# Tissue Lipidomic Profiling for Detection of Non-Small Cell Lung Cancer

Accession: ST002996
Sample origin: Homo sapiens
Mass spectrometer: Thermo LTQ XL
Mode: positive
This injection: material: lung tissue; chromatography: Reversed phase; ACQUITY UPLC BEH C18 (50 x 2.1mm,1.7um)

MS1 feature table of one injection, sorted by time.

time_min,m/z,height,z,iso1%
0.43,761.3889,3.8e6,-,-
0.43,457.2771,2.4e6,-,-
0.45,527.1582,5.4e6,1,22
0.45,202.1437,3.9e6,-,-
0.45,229.1547,3.9e6,-,-
0.45,241.1545,3.3e6,-,-
0.45,176.1282,2.6e6,-,-
0.45,236.1493,2.4e6,-,-
0.45,150.1125,2.2e6,-,-
0.45,198.1237,1.7e6,-,-
0.45,280.0920,1.6e6,-,-
0.45,145.0495,1.4e6,-,-
0.45,751.3945,1.2e6,-,-
0.45,138.0543,8.3e5,-,-
0.45,129.0660,6.6e5,-,-
0.47,243.1834,4.9e6,-,-
0.47,432.2802,4.6e6,-,-
0.47,232.1543,4.6e6,-,-
0.47,569.3142,4.4e6,-,-
0.47,291.0697,4.4e6,-,-
0.47,130.0500,3.7e6,-,-
0.47,182.0812,3.5e6,-,-
0.47,476.3064,3.1e6,-,-
0.47,218.9197,3.1e6,-,-
0.47,114.0665,2.8e6,-,-
0.47,147.0763,2.8e6,-,-
0.47,613.3406,2.8e6,-,-
0.47,307.2227,2.2e6,-,-
0.47,520.3328,2.2e6,-,-
0.47,206.8939,2.2e6,-,-
0.47,148.0039,2.1e6,-,-
0.47,564.3591,1.8e6,-,-
0.47,657.3665,1.8e6,-,-
0.47,245.1803,1.7e6,-,-
0.47,120.1021,1.6e6,-,-
0.47,208.8910,1.5e6,-,-
0.47,265.2121,1.4e6,-,-
0.47,211.0123,1.4e6,-,-
0.47,227.9444,1.4e6,-,-
0.47,805.4177,1.2e6,-,-
0.47,237.9732,8.2e5,-,-
0.47,141.0656,7.2e5,-,-
0.49,629.3143,5.1e6,-,-
0.49,271.9648,5.0e6,-,-
0.49,247.2016,5.0e6,-,-
0.49,164.0293,4.5e6,-,-
0.49,152.0567,4.2e6,-,-
0.49,177.0246,3.8e6,-,-
0.49,287.9387,3.5e6,-,-
0.49,217.1046,3.5e6,-,-
0.49,174.0386,3.2e6,-,-
0.49,673.3401,3.1e6,-,-
0.49,222.8678,2.7e6,-,-
0.49,717.3662,2.5e6,-,-
0.49,199.9906,2.5e6,-,-
0.49,258.1601,2.4e6,-,-
0.49,234.8937,2.3e6,-,-
0.49,190.0125,2.1e6,-,-
0.49,350.2435,1.9e6,-,-
0.49,172.0942,1.8e6,-,-
0.49,224.8648,1.8e6,-,-
0.49,174.0138,1.8e6,-,-
0.49,289.9360,1.8e6,-,-
0.49,154.0586,1.7e6,-,-
0.49,150.1044,1.4e6,-,-
0.49,344.2119,1.3e6,-,-
0.49,356.1855,1.3e6,-,-
0.49,370.1647,1.1e6,-,-
0.49,106.0867,1.1e6,-,-
0.49,257.9492,1.1e6,-,-
0.49,201.1597,9.6e5,-,-
0.49,243.9184,8.9e5,-,-
0.49,295.9319,8.6e5,-,-
0.49,893.4695,7.9e5,-,-
0.49,169.0696,7.2e5,-,-
0.49,121.9746,7.1e5,-,-
0.51,200.0683,5.1e6,-,-
0.51,344.2277,4.8e6,-,-
0.51,191.0402,4.8e6,-,-
0.51,181.0096,4.7e6,-,-
0.51,229.9801,4.3e6,-,-
0.51,160.0345,4.3e6,-,-
0.51,162.0501,4.3e6,-,-
0.51,150.0138,4.2e6,-,-
0.51,292.1808,3.9e6,-,-
0.51,136.0481,3.8e6,-,-
0.51,150.0583,3.8e6,-,-
0.51,242.9254,3.7e6,-,-
0.51,270.9775,3.6e6,-,-
0.51,158.9640,3.5e6,-,-
0.51,210.1100,3.3e6,-,-
0.51,307.0437,3.0e6,-,-
0.51,120.0657,2.4e6,-,-
0.51,196.9835,2.4e6,-,-
0.51,248.8705,2.3e6,-,-
0.51,134.0189,2.2e6,-,-
0.51,204.1020,2.1e6,-,-
0.51,286.9514,2.1e6,-,-
0.51,207.0142,1.9e6,-,-
0.51,242.0789,1.9e6,-,-
0.51,201.9336,1.9e6,-,-
0.51,303.9128,1.5e6,-,-
0.51,446.1463,1.4e6,-,-
0.51,258.8992,1.3e6,-,-
0.51,192.9986,1.3e6,-,-
0.51,105.1045,1.3e6,-,-
0.51,336.1230,1.3e6,-,-
0.51,215.9646,1.3e6,-,-
0.51,174.9380,1.2e6,-,-
0.51,242.0188,1.2e6,-,-
0.51,253.0558,1.2e6,-,-
0.51,210.0172,1.1e6,-,-
0.51,250.8679,1.1e6,-,-
0.51,188.0352,9.5e5,-,-
0.51,312.0406,9.4e5,-,-
0.51,173.0785,8.1e5,-,-
0.51,102.0554,7.9e5,-,-
0.51,169.0583,7.1e5,-,-
0.53,244.1443,5.3e6,-,-
0.53,191.0766,5.1e6,-,-
0.53,279.2041,5.1e6,-,-
0.53,222.1463,5.0e6,-,-
0.53,130.1591,5.0e6,-,-
0.53,266.1725,4.6e6,-,-
0.53,202.1801,4.1e6,-,-
0.53,150.9768,3.7e6,-,-
0.53,197.1009,3.6e6,-,-
0.53,295.1781,3.6e6,-,-
0.53,192.0396,3.4e6,-,-
0.53,347.2303,3.2e6,-,-
0.53,219.0828,3.1e6,-,-
0.53,182.0578,3.1e6,-,-
0.53,226.0240,3.1e6,-,-
0.53,252.1569,2.9e6,-,-
0.53,226.0450,2.9e6,-,-
0.53,363.2043,2.6e6,-,-
0.53,207.9982,2.6e6,-,-
0.53,260.1857,2.5e6,-,-
0.53,178.0086,2.5e6,-,-
0.53,284.2196,2.3e6,-,-
0.53,300.2016,2.2e6,-,-
0.53,285.0998,2.1e6,-,-
0.53,209.0920,2.1e6,-,-
0.53,194.0222,2.0e6,-,-
0.53,207.0506,2.0e6,-,-
0.53,114.8930,1.8e6,-,-
0.53,239.1489,1.8e6,-,-
0.53,328.2468,1.7e6,-,-
0.53,296.1831,1.6e6,-,-
0.53,180.0033,1.5e6,-,-
0.53,325.2484,1.4e6,-,-
0.53,288.2168,1.4e6,-,-
0.53,297.1959,1.4e6,-,-
0.53,235.0567,1.4e6,-,-
0.53,245.9540,1.3e6,-,-
0.53,233.0787,1.3e6,-,-
0.53,293.1608,1.3e6,-,-
0.53,120.0033,1.2e6,-,-
0.53,188.0706,1.2e6,-,-
0.53,200.0406,1.1e6,-,-
0.53,220.1055,1.1e6,-,-
0.53,106.9509,9.4e5,-,-
0.57,262.2376,5.1e6,-,-
0.57,226.1799,5.0e6,-,-
0.57,352.2457,4.9e6,-,-
0.57,350.2300,4.3e6,-,-
0.57,172.1331,4.0e6,-,-
0.57,366.2041,3.6e6,-,-
0.57,266.1517,3.5e6,-,-
0.57,425.1670,3.4e6,-,-
0.57,448.2324,3.2e6,-,-
0.57,630.3177,3.2e6,-,-
0.57,399.1389,3.1e6,-,-
0.57,257.2222,2.6e6,-,-
0.57,368.2198,2.4e6,-,-
0.57,186.1488,2.2e6,-,-
0.57,238.1411,2.1e6,-,-
0.57,212.1644,2.0e6,-,-
0.57,306.2637,1.7e6,-,-
0.57,235.1803,1.7e6,-,-
0.57,490.2834,1.5e6,-,-
0.57,166.9507,1.1e6,-,-
0.57,192.0654,9.8e5,-,-
0.57,155.1066,9.1e5,-,-
0.60,518.2751,5.3e6,-,-
0.60,214.1799,4.8e6,-,-
0.60,332.2193,4.3e6,-,-
0.60,316.2478,3.0e6,-,-
0.60,327.2013,2.3e6,-,-
0.60,200.1644,2.2e6,-,-
0.60,147.0651,1.9e6,-,-
0.60,170.1175,1.8e6,-,-
0.60,165.0547,1.7e6,-,-
0.60,351.2133,1.6e6,-,-
0.60,133.0318,1.6e6,-,-
0.60,106.1116,1.2e6,-,-
0.60,222.0291,1.2e6,-,-
0.60,215.1640,1.0e6,-,-
0.62,281.1019,5.4e6,-,-
0.62,504.2591,5.2e6,-,-
0.62,369.1692,4.9e6,-,-
0.62,823.3655,4.7e6,1,46
0.62,134.0634,4.6e6,-,-
0.62,530.2746,4.3e6,-,-
0.62,292.2265,4.3e6,-,-
0.62,658.3478,4.2e6,-,-
0.62,444.3081,3.9e6,-,-
0.62,532.2900,3.8e6,-,-
0.62,476.2636,3.4e6,-,-
0.62,710.4597,3.4e6,-,-
0.62,283.1750,3.3e6,-,-
0.62,472.3604,3.3e6,-,-
0.62,216.1594,2.5e6,-,-
0.62,342.2638,2.3e6,-,-
0.62,818.4091,1.9e6,-,-
0.62,164.9204,1.8e6,-,-
0.62,433.2829,1.4e6,-,-
0.62,240.1954,1.3e6,-,-
0.62,198.1488,1.0e6,-,-
0.64,688.4773,4.6e6,-,-
0.64,295.1172,4.6e6,-,-
0.64,851.3970,4.3e6,-,-
0.64,488.3002,3.8e6,-,-
0.64,334.2947,3.4e6,-,-
0.64,348.1932,3.3e6,-,-
0.64,478.3216,2.7e6,-,-
0.64,816.3855,2.4e6,-,-
0.64,192.1382,2.4e6,-,-
0.64,846.4408,2.3e6,-,-
0.64,136.0757,2.1e6,-,-
0.64,133.0647,1.9e6,-,-
0.64,118.0653,1.8e6,-,-
0.64,450.3788,1.7e6,-,-
0.64,134.0448,1.5e6,-,-
0.64,330.2639,1.4e6,-,-
0.64,173.1172,7.4e5,-,-
0.67,314.2688,5.5e6,1,23
0.67,186.2215,5.4e6,-,-
0.67,397.2007,5.4e6,-,-
0.67,130.0863,5.3e6,-,-
0.67,310.2371,5.0e6,-,-
0.67,206.0551,4.6e6,-,-
0.67,368.2794,3.8e6,-,-
0.67,274.2496,3.3e6,-,-
0.67,498.2593,2.9e6,-,-
0.67,338.2665,2.8e6,-,-
0.67,130.1226,2.4e6,-,-
0.67,241.0309,2.3e6,-,-
0.67,116.0531,2.2e6,-,-
0.67,600.4257,2.1e6,-,-
0.67,386.2898,1.9e6,-,-
0.67,256.2270,1.7e6,-,-
0.67,561.3171,1.6e6,-,-
0.67,212.2370,1.4e6,-,-
0.67,107.0858,1.2e6,-,-
0.70,244.2634,5.4e6,-,-
0.70,277.2158,5.3e6,-,-
0.70,256.2632,4.9e6,-,-
0.70,312.2526,4.8e6,-,-
0.70,307.2476,4.4e6,-,-
0.70,474.2843,4.2e6,-,-
0.70,325.2371,3.7e6,-,-
0.70,354.9831,3.7e6,-,-
0.70,276.2319,3.6e6,-,-
0.70,394.2948,3.2e6,-,-
0.70,482.3685,3.1e6,-,-
0.70,541.3272,2.8e6,-,-
0.70,274.4001,2.8e6,-,-
0.70,343.2954,2.5e6,-,-
0.70,397.2692,2.5e6,-,-
0.70,345.2038,2.3e6,-,-
0.70,561.3396,2.2e6,-,-
0.70,500.3000,2.2e6,-,-
0.70,388.3052,2.2e6,-,-
0.70,324.2742,2.1e6,-,-
0.70,156.1495,1.9e6,-,-
0.70,174.1488,1.6e6,-,-
0.70,445.2330,1.6e6,-,-
0.70,354.2403,1.5e6,-,-
0.70,433.1773,1.5e6,-,-
0.70,434.3835,1.4e6,-,-
0.70,151.0614,1.4e6,-,-
0.70,252.2323,1.0e6,-,-
0.74,598.4521,5.3e6,-,-
0.74,368.3140,4.5e6,-,-
0.74,540.4102,4.4e6,1,31
0.74,285.2030,4.2e6,-,-
0.74,446.2531,4.1e6,-,-
0.74,473.2645,4.1e6,-,-
0.74,732.4441,3.2e6,1,65
0.74,412.3393,2.9e6,-,-
0.74,280.2476,2.7e6,-,-
0.74,268.2267,2.4e6,-,-
0.74,752.5149,2.3e6,-,-
0.74,555.5264,2.2e6,-,-
0.74,440.3371,2.2e6,-,-
0.74,681.4175,2.1e6,-,-
0.74,637.3916,2.1e6,-,-
0.74,337.2540,2.1e6,-,-
0.74,773.4428,2.0e6,-,-
0.74,188.1756,1.8e6,-,-
0.74,796.5402,1.7e6,-,-
0.74,288.2530,1.6e6,-,-
0.74,128.0707,1.6e6,-,-
0.74,706.4273,1.2e6,-,-
0.74,359.3264,1.2e6,-,-
0.76,270.2426,5.5e6,-,-
0.76,396.3113,5.1e6,1,38
0.76,708.4883,3.8e6,-,-
0.76,414.3211,3.7e6,-,-
0.76,525.4987,3.2e6,-,-
0.76,358.2948,2.7e6,-,-
0.76,734.4581,1.9e6,-,-
0.76,470.3684,1.9e6,-,-
0.76,426.3419,1.4e6,-,-
0.76,464.3369,1.3e6,-,-
0.76,176.1222,1.2e6,-,-
0.78,572.4362,5.1e6,1,35
0.78,314.3414,3.5e6,-,-
0.78,613.4908,2.9e6,-,-
0.78,500.2768,2.4e6,-,-
0.78,189.1596,2.3e6,-,-
0.78,546.2824,1.9e6,-,-
0.78,735.4630,1.5e6,-,-
0.78,295.2018,1.3e6,-,-
0.78,319.2744,1.2e6,-,-
0.78,621.3026,1.2e6,-,-
0.78,677.4227,1.2e6,-,-
0.78,328.3571,1.1e6,-,-
0.79,537.3396,5.0e6,1,30
0.79,149.0232,4.8e6,-,-
0.79,505.3133,4.5e6,1,28
0.79,656.4937,4.4e6,1,55
0.79,461.2871,4.4e6,1,38
0.79,616.4624,3.8e6,1,42
0.79,549.3392,3.7e6,-,-
0.79,366.3000,3.4e6,-,-
0.79,332.3308,3.2e6,-,-
0.79,445.3132,2.8e6,-,-
0.79,251.2367,2.7e6,-,-
0.79,593.3658,2.5e6,-,-
0.79,660.4883,2.2e6,-,-
0.79,603.2922,2.2e6,-,-
0.79,625.3913,2.1e6,-,-
0.79,224.2007,1.9e6,-,-
0.79,233.2261,1.9e6,-,-
0.79,355.3315,1.8e6,-,-
0.79,533.3663,1.7e6,-,-
0.79,322.2730,1.7e6,-,-
0.79,704.5143,1.6e6,-,-
0.79,308.1983,1.3e6,-,-
0.79,183.1379,1.0e6,-,-
0.79,135.1168,8.2e5,-,-
0.81,417.2608,4.2e6,-,-
0.81,714.5354,3.9e6,-,-
0.81,401.2875,3.9e6,-,-
0.81,373.2347,3.8e6,-,-
0.81,427.3052,3.7e6,-,-
0.81,354.3112,3.5e6,-,-
0.81,422.3260,3.5e6,-,-
0.81,472.3416,2.8e6,1,50
0.81,268.2633,2.7e6,-,-
0.81,466.3524,2.7e6,-,-
0.81,379.3050,2.6e6,-,-
0.81,272.2944,2.4e6,-,-
0.81,295.2267,2.3e6,-,-
0.81,243.2106,2.2e6,-,-
0.81,286.2738,2.0e6,-,-
0.81,297.2429,1.8e6,-,-
0.81,489.3397,1.7e6,-,-
0.81,854.5835,1.7e6,-,-
0.81,350.3163,1.7e6,-,-
0.81,319.2841,1.7e6,-,-
0.81,424.3630,1.7e6,-,-
0.81,423.3301,1.7e6,-,-
0.81,200.2007,1.7e6,-,-
0.81,615.5071,1.6e6,-,-
0.81,380.3367,1.6e6,-,-
0.81,390.3371,1.5e6,-,-
0.81,358.3311,1.5e6,-,-
0.81,787.4590,1.5e6,-,-
0.81,158.1175,1.4e6,-,-
0.81,205.0858,1.3e6,-,-
0.81,142.1226,1.2e6,-,-
0.85,568.3396,4.6e6,-,-
0.85,386.3261,4.4e6,-,-
0.85,357.2605,4.1e6,-,-
0.85,766.5300,4.0e6,1,39
0.85,156.0767,3.6e6,-,-
0.85,772.5767,3.2e6,-,-
0.85,198.1851,3.2e6,-,-
0.85,810.5561,2.9e6,-,-
0.85,227.1276,2.7e6,-,-
0.85,127.1230,2.7e6,-,-
0.85,370.3312,2.6e6,-,-
0.85,489.2267,2.5e6,-,-
0.85,184.1694,2.1e6,-,-
0.85,743.4333,1.7e6,-,-
0.85,491.2765,1.6e6,-,-
0.85,271.1537,1.6e6,-,-
